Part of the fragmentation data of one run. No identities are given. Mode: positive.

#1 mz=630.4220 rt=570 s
630.417  24
473.255  22
147.064  17
141.165  21
133.089  32
133.082  18
117.096  14
103.040  100
89.061  31
87.046  16

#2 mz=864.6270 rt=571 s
864.620  100
803.410  14
659.046  17
349.256  13
292.211  17
233.177  32
175.141  14
175.132  46
117.091  43
59.056  18

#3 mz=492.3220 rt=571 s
410.132  100
387.266  31
369.110  65
369.093  56
367.082  31
352.193  36
334.172  40
310.671  56
297.010  86
284.958  35

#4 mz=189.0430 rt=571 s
156.062  15
148.091  9
143.083  33
128.063  100
107.038  9
106.069  13
105.076  40
105.068  12
89.039  9
77.040  8

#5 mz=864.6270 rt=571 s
864.622  100
846.471  28
821.922  46
774.470  18
767.857  20
705.291  23
417.309  25
291.220  25
249.185  18
233.183  20

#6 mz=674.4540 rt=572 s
674.456  48
657.435  28
517.294  77
235.118  43
191.092  43
177.117  42
141.162  42
133.088  100
103.039  97
89.061  32

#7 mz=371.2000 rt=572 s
311.298  100
279.199  16
247.165  16
219.172  21
133.088  51
89.061  76
89.055  25
88.081  33
88.074  24
70.063  12

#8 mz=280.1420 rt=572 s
265.154  6
224.108  55
212.100  7
211.103  100
210.104  12
210.096  14
209.084  11
202.051  48
201.045  9
171.040  6

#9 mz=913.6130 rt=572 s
913.610  100
908.177  3
832.964  3
827.313  4
782.964  3
770.490  3
701.369  3
684.199  3
650.337  3
297.197  3

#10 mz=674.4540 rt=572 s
674.463  60
517.285  43
273.247  29
235.123  37
177.115  39
147.067  36
141.163  28
133.086  75
103.039  100
89.066  45

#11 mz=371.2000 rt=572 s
354.193  15
344.212  21
329.948  31
311.302  36
279.204  29
191.180  18
159.046  22
133.084  33
106.090  65
89.060  100

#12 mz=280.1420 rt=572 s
225.118  19
224.112  24
224.103  49
212.113  9
212.101  13
211.102  100
210.095  20
202.052  66
201.059  15
201.048  12

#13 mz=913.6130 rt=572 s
913.604  100
899.450  3
874.318  3
869.267  3
767.699  5
756.893  3
740.324  3
722.323  3
619.646  3
459.281  2

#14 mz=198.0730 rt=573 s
184.093  8
184.085  19
183.081  100
169.065  8
168.055  7
155.088  8
155.076  5
154.074  9
153.073  8
143.088  7

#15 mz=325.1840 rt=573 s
308.203  100
284.307  29
280.213  23
268.119  25
260.114  41
258.150  45
226.126  41
212.107  24
210.133  33
137.139  21

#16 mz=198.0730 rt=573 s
184.085  20
183.090  31
183.079  100
182.071  14
155.091  21
141.073  12
129.069  11
128.063  10
127.056  8
115.060  10

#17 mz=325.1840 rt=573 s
308.207  100
308.193  44
289.172  17
285.106  17
238.137  24
235.073  20
230.121  20
221.161  16
212.112  44
187.147  17

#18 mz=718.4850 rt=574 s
718.492  100
561.308  17
279.154  20
235.118  19
191.092  25
177.111  32
147.067  29
133.087  46
103.051  14
103.040  51

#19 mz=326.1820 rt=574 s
309.218  29
308.216  28
308.200  100
250.855  47
238.123  43
230.120  33
227.115  41
226.128  29
197.094  43
169.065  35

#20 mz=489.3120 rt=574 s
471.323  38
453.276  34
448.178  37
443.290  33
429.283  39
427.322  36
303.154  100
287.209  94
251.181  42
209.217  51

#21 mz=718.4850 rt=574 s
718.476  89
273.245  29
235.121  53
191.091  40
177.115  37
141.166  31
133.095  25
133.086  93
103.041  100
89.065  26

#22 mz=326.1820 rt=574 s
308.208  100
308.189  63
296.244  47
285.114  74
243.115  66
243.095  41
212.109  47
198.096  46
183.115  64
145.100  62

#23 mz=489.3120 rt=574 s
449.727  58
449.220  100
418.305  57
402.198  37
367.140  99
365.062  41
310.157  85
297.182  64
281.250  41
185.138  54

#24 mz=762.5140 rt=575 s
762.519  100
745.489  18
605.334  14
362.314  10
221.140  14
177.112  11
133.086  14
103.044  12
103.037  15
89.058  10

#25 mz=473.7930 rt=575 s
473.791  48
352.134  51
351.143  26
351.127  100
311.297  22
275.254  21
188.101  35
177.109  23
133.090  16
89.059  19

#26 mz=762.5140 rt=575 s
762.523  100
746.497  10
605.343  13
273.251  10
235.117  12
147.109  10
133.089  20
103.044  18
103.036  13
89.063  11

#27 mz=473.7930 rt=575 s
415.291  32
351.150  40
351.131  100
311.301  35
297.189  32
166.090  41
144.080  51
144.074  50
133.082  55
89.059  63

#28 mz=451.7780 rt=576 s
429.779  43
371.178  100
371.157  49
239.136  25
238.119  29
221.135  28
177.111  84
144.089  66
133.095  74
89.060  37

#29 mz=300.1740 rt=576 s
283.196  8
282.194  100
226.136  5
225.128  5
189.134  6
189.092  12
184.121  8
162.065  5
158.109  5
147.118  5

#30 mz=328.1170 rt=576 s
293.176  17
292.171  61
283.170  100
265.168  11
265.156  7
249.153  7
236.111  15
227.110  6
214.105  9
214.094  6

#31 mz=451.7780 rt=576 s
371.161  100
371.104  32
293.286  28
278.184  26
210.093  31
144.079  34
133.092  48
133.082  33
123.053  32
89.062  33

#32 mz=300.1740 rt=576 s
283.197  7
282.195  100
265.159  6
258.194  8
226.132  6
195.117  5
189.101  9
189.091  10
186.107  11
124.119  14

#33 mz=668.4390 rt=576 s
660.279  100
281.197  75
214.145  64

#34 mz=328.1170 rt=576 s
292.172  22
283.170  100
265.157  10
240.111  4
227.109  8
199.114  5
196.116  4
189.092  5
181.102  3
171.084  4

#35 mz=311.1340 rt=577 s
278.131  39
265.159  100
247.148  91
237.166  28
234.145  29
232.125  51
227.107  31
219.123  44
205.099  29
197.100  31

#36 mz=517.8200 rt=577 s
517.814  71
344.155  36
221.143  57
166.093  100
144.085  94
144.076  66
133.088  87
133.080  60
89.062  82
85.103  49

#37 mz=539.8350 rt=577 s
539.837  50
523.489  63
518.628  63
480.366  44
384.211  69
296.022  45
177.108  44
166.088  62
144.074  42
133.090  100

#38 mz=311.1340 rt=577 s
278.142  15
278.130  18
265.161  100
247.149  54
232.126  35
223.112  21
222.138  21
220.121  19
219.118  34
207.115  16

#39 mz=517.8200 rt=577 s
517.815  100
487.308  15
280.204  25
265.176  21
177.120  24
166.092  26
144.085  19
144.075  40
134.096  16
133.089  83

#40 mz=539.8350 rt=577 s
539.828  55
370.173  39
210.112  45
188.109  41
173.097  45
144.080  99
144.072  43
133.085  88
99.119  38
89.062  100

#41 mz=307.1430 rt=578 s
257.219  60
248.061  53
237.158  53
231.221  68
219.122  68
210.133  70
162.138  51
158.112  100
109.102  83
89.057  74

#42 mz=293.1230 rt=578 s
278.130  48
260.127  45
250.136  64
247.150  39
245.092  43
235.116  100
232.134  48
232.123  54
223.147  74
223.112  42

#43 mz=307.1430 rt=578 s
292.206  72
258.244  93
243.126  100
221.097  88
215.176  67
209.129  66
149.135  64
135.085  90
133.094  81
91.054  61

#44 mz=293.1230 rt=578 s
278.139  87
266.183  83
265.175  60
265.162  50
260.123  100
250.140  83
235.146  45
220.120  72
167.092  44
91.054  46

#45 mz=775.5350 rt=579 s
309.192  7
273.239  8
221.137  18
177.113  50
175.098  13
141.169  17
141.161  10
133.086  100
117.089  12
89.060  61

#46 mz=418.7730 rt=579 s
381.229  15
378.256  16
177.115  14
134.093  19
133.086  100
102.066  33
89.061  86
87.046  35
80.058  25
80.053  19

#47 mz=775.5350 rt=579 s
273.244  7
265.165  11
221.141  16
177.113  53
141.165  18
133.087  100
131.074  9
117.092  11
89.063  38
89.055  9

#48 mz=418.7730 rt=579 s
257.160  10
133.087  77
124.079  8
111.073  8
102.069  48
90.065  12
89.060  100
80.058  13
80.052  16
58.044  7

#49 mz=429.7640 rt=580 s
429.764  100
407.245  7
375.192  7
221.139  14
177.111  28
166.093  9
144.077  36
133.087  76
89.061  78
85.101  14

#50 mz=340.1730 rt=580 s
263.148  41
253.159  30
249.127  40
239.145  45
235.155  70
207.120  100
193.103  66
171.078  29
89.059  48
73.029  34

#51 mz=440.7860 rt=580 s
298.201  12
221.143  9
177.112  23
146.092  11
133.085  100
102.067  54
89.062  56
87.044  13
80.054  16
73.029  14

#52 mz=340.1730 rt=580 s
322.228  40
253.161  43
249.130  51
235.149  41
221.133  96
221.099  40
207.118  100
193.105  47
105.074  40
73.026  47

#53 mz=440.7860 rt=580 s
298.191  8
133.087  100
124.085  8
124.079  20
102.066  38
89.062  59
87.043  8
80.061  9
80.054  18
73.032  12

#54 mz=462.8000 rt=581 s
335.145  9
265.167  11
233.073  14
177.111  31
155.096  11
133.086  100
124.081  31
102.069  20
89.060  72
80.056  40

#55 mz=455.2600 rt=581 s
429.269  29
359.194  35
297.190  32
215.155  31
133.086  41
102.068  77
89.060  100

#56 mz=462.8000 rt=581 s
440.258  12
418.244  16
177.111  17
133.086  100
124.080  28
102.068  36
89.060  88
87.045  10
80.056  24
71.085  11

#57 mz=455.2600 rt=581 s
415.196  44
375.255  80
133.084  100
89.058  58

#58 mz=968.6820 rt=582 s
968.671  100
952.651  5
951.646  10
353.221  1
273.243  1
221.139  1
177.122  1
177.110  2
133.087  4
89.061  1

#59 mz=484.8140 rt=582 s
462.759  6
462.259  7
177.112  23
155.098  7
133.086  100
124.079  17
102.068  27
89.060  61
87.048  7
80.054  12

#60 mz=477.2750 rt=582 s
133.086  100
105.083  69
102.066  83
89.065  82

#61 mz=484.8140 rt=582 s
297.106  5
283.087  7
177.113  20
155.096  12
134.091  6
133.086  100
124.080  23
102.068  39
89.060  67
80.054  11

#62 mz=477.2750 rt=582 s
456.252  100
451.771  97
89.061  100
89.055  92
73.030  89

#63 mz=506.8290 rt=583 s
177.120  8
177.110  22
146.095  13
133.096  18
133.086  100
124.089  9
124.081  23
102.068  33
89.060  67
80.055  10

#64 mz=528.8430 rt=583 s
506.787  10
365.152  13
177.113  25
155.098  15
146.092  16
133.092  39
133.085  100
124.080  19
102.067  26
89.060  79

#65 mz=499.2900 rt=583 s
476.295  30
473.284  34
321.186  36
134.094  38
133.086  83
89.062  100

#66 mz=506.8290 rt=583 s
177.110  13
155.100  13
146.094  6
134.092  7
133.087  100
124.078  11
117.092  6
102.067  18
89.060  61
80.054  7

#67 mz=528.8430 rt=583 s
365.143  8
221.140  8
177.110  26
155.097  12
133.086  100
124.078  19
102.067  18
89.060  60
87.044  9
80.055  11

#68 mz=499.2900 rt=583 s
473.294  31
469.757  34
321.174  32
133.095  53
133.087  100
131.094  30
102.069  39
89.060  36
80.058  55
73.039  40

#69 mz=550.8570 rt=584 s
528.307  5
177.118  16
177.108  12
155.097  6
146.094  5
133.086  100
124.081  16
102.067  16
89.060  49
80.054  6

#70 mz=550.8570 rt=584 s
288.108  8
221.135  6
177.112  19
155.099  13
134.089  8
133.087  100
124.080  13
102.066  10
89.062  52
85.101  6

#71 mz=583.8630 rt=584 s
309.197  8
221.138  21
210.116  18
188.103  41
177.113  37
166.090  86
144.077  86
134.091  8
133.087  100
89.061  84

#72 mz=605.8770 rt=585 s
605.869  52
375.199  14
221.139  27
210.113  21
188.103  68
177.112  33
166.090  76
144.077  93
133.086  100
89.060  76

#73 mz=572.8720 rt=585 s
550.809  9
199.120  9
177.113  53
155.099  17
133.085  100
124.080  20
117.094  9
102.068  17
89.060  68
80.055  9

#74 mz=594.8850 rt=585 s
572.816  11
572.344  14
199.125  21
177.111  44
155.100  21
141.167  14
133.085  100
102.068  13
89.059  59
87.043  10

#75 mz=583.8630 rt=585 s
221.139  27
210.118  29
188.103  48
177.119  17
177.111  48
166.090  69
144.084  30
144.076  100
133.086  90
89.060  69

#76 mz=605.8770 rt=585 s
375.198  16
232.129  11
221.139  24
210.116  21
188.103  53
177.112  36
166.090  74
144.077  100
133.086  97
89.060  65

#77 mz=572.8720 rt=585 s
177.110  26
155.099  19
146.091  8
141.165  10
133.086  100
131.072  9
124.081  17
102.068  18
89.065  21
89.058  48

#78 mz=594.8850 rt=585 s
572.328  18
199.128  11
177.113  39
155.093  7
146.092  7
133.086  100
131.069  8
124.088  8
124.080  15
89.061  33

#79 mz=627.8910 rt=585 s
232.128  19
221.140  18
210.127  11
210.115  32
188.102  57
177.112  33
166.090  79
144.077  100
133.087  97
89.060  68

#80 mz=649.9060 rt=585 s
649.899  33
232.131  28
221.139  21
210.116  41
188.103  75
177.112  38
166.090  75
144.076  85
133.087  100
89.060  54

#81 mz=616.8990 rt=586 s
594.848  13
594.338  32
221.133  12
177.112  64
155.106  11
155.096  26
133.087  100
102.072  12
102.066  15
89.061  53

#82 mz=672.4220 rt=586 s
672.421  28
630.383  42
232.127  25
210.115  49
188.104  81
177.111  24
166.089  93
144.077  93
133.086  100
89.060  61

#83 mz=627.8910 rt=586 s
258.182  11
232.128  17
221.138  22
210.117  31
188.103  56
177.111  34
166.090  75
144.078  100
133.086  92
89.060  64

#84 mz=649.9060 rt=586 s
375.197  15
232.130  22
221.139  13
210.116  41
188.103  65
177.113  37
166.089  74
144.077  100
133.086  97
89.060  64

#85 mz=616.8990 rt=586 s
221.139  21
199.127  21
177.112  66
175.099  16
155.096  30
133.097  18
133.086  100
124.078  16
89.059  38
80.058  20

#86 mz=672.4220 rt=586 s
630.391  17
289.169  16
232.129  29
210.116  65
188.103  89
177.111  27
166.090  79
144.076  81
133.086  100
89.060  52

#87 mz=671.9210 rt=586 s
375.199  19
254.145  19
232.128  22
210.117  46
188.103  79
177.111  36
166.091  100
144.077  96
133.088  86
89.060  69

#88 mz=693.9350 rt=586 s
258.181  32
232.129  35
210.116  75
188.102  92
177.111  45
166.090  99
144.084  31
144.076  82
133.086  100
89.063  47

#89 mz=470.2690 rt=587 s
470.264  69
431.248  64
371.166  59
282.204  55
221.137  47
212.125  58
212.108  47
211.116  50
144.076  100
89.063  54

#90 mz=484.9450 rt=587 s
484.950  100
470.271  8
326.184  7
289.163  10
188.109  9
188.101  7
144.074  14
133.086  24
89.061  24

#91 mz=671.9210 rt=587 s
671.911  38
254.144  18
232.129  29
210.117  51
188.104  67
177.111  35
166.090  91
144.079  92
133.086  100
89.058  37

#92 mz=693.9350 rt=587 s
232.130  26
221.139  19
210.115  49
188.111  36
188.100  57
177.115  44
166.091  96
144.077  94
133.086  100
89.060  51

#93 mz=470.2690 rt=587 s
470.271  100
371.158  28
282.195  58
212.117  39
211.114  92
188.095  24
177.108  29
166.093  26
133.088  52
89.061  40

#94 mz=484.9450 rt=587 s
484.950  100
419.232  30
363.154  23
289.174  23
221.145  20
211.113  27
177.112  34
133.090  65
133.081  36
89.060  24

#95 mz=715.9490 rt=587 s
715.949  57
280.196  22
221.138  26
210.117  70
188.103  100
177.112  25
166.088  84
144.076  79
133.085  95
89.059  49

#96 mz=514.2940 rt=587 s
514.296  100
446.774  21
375.202  37
371.166  22
347.166  22
177.113  53
144.079  79
133.096  21
133.086  81

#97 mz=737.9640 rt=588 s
254.143  38
232.130  81
210.119  100
188.101  83
177.109  29
166.091  95
144.074  64
133.089  43
133.081  30
89.064  43

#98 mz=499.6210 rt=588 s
470.260  39
375.206  39
344.210  44
326.152  47
177.125  43
177.113  46
134.084  33
133.093  79
133.085  100

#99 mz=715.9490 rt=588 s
715.947  46
232.129  33
210.114  45
188.104  100
177.113  56
166.090  43
144.077  83
133.084  51
117.095  31
89.060  51

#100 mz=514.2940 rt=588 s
514.298  100
457.205  36
177.112  38
166.088  79
155.111  34
144.082  34
141.162  38
133.088  88
89.063  59

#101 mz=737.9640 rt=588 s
737.967  31
659.899  20
232.130  59
221.134  28
210.117  100
166.090  51
144.079  39
133.093  34
133.084  23
89.061  37

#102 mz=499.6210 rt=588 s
456.293  91
438.494  62
365.160  52
289.167  55
188.113  66
188.101  77
133.093  59
133.086  100
111.077  49

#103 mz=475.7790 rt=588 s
475.775  100
451.243  62
407.212  40
363.185  31
277.214  47
177.114  39
144.074  38
133.088  35
133.080  31
121.065  38

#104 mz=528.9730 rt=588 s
528.968  67
523.669  33
497.299  55
420.687  42
371.164  28
365.158  49
365.145  100
211.114  22
133.091  39
133.080  23

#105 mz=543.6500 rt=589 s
539.301  47
515.991  81
383.173  34
339.136  28
315.182  29
289.160  32
166.087  34
144.077  100
133.082  56
89.062  95

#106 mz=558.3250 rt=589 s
558.320  100
375.186  34
233.191  31
177.121  60
177.110  82
166.086  55
144.080  38
133.091  46
133.084  78
89.064  90

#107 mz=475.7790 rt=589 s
475.774  100
451.231  23
407.206  50
277.219  29
221.140  24
163.118  20
144.086  21
144.077  33
122.072  20
89.060  31

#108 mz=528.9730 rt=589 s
528.968  100
501.301  32
500.315  36
500.295  46
448.335  32
420.206  47
406.165  33
376.200  28
365.144  90
279.076  37

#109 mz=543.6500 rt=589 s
543.646  100
514.319  43
461.220  34
432.235  32
351.744  34
335.143  34
289.163  29
166.100  35
133.089  86
90.067  37

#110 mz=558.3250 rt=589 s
541.335  73
530.647  95
500.312  100
463.268  73
379.315  86
293.153  58
211.106  57
188.117  89
177.110  68
144.076  67

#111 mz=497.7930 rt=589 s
496.272  63
451.225  92
407.209  57
372.169  33
309.177  33
293.189  38
189.094  61
177.111  53
144.074  100
89.059  52

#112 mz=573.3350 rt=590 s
573.340  100
552.304  13
542.313  16
493.267  16
436.251  27
435.135  12
375.201  16
277.172  13
212.108  14
72.095  12

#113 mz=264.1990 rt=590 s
249.065  22
247.155  13
235.138  26
221.121  74
221.109  16
208.031  19
207.034  100
180.987  13
107.090  14
95.083  13

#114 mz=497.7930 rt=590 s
481.264  32
457.221  33
457.205  54
419.278  87
363.184  38
353.193  65
225.178  42
144.077  100
133.084  58
121.077  38

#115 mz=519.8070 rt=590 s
519.805  14
451.233  13
407.199  18
383.260  19
233.199  14
215.088  100
211.116  14
147.081  13
144.077  25
133.093  21

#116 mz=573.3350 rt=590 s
545.313  76
544.312  61
483.262  59
444.091  44
397.006  48
303.129  57
301.239  100
289.162  55
262.162  60
133.095  85

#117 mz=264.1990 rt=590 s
250.061  9
249.057  15
247.113  11
222.126  18
221.120  15
221.097  14
208.033  10
207.033  100
167.098  10
126.092  10

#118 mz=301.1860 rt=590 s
284.227  27
255.176  18
217.131  25
205.127  27
189.093  32
163.085  22
163.073  57
147.124  19
123.130  20
123.117  100

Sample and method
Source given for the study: cover crops
Preparation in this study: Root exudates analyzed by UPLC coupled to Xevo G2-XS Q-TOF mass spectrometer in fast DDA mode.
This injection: material: root exudate
Data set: CoverCrop RootExudates LCMS/MS DDA
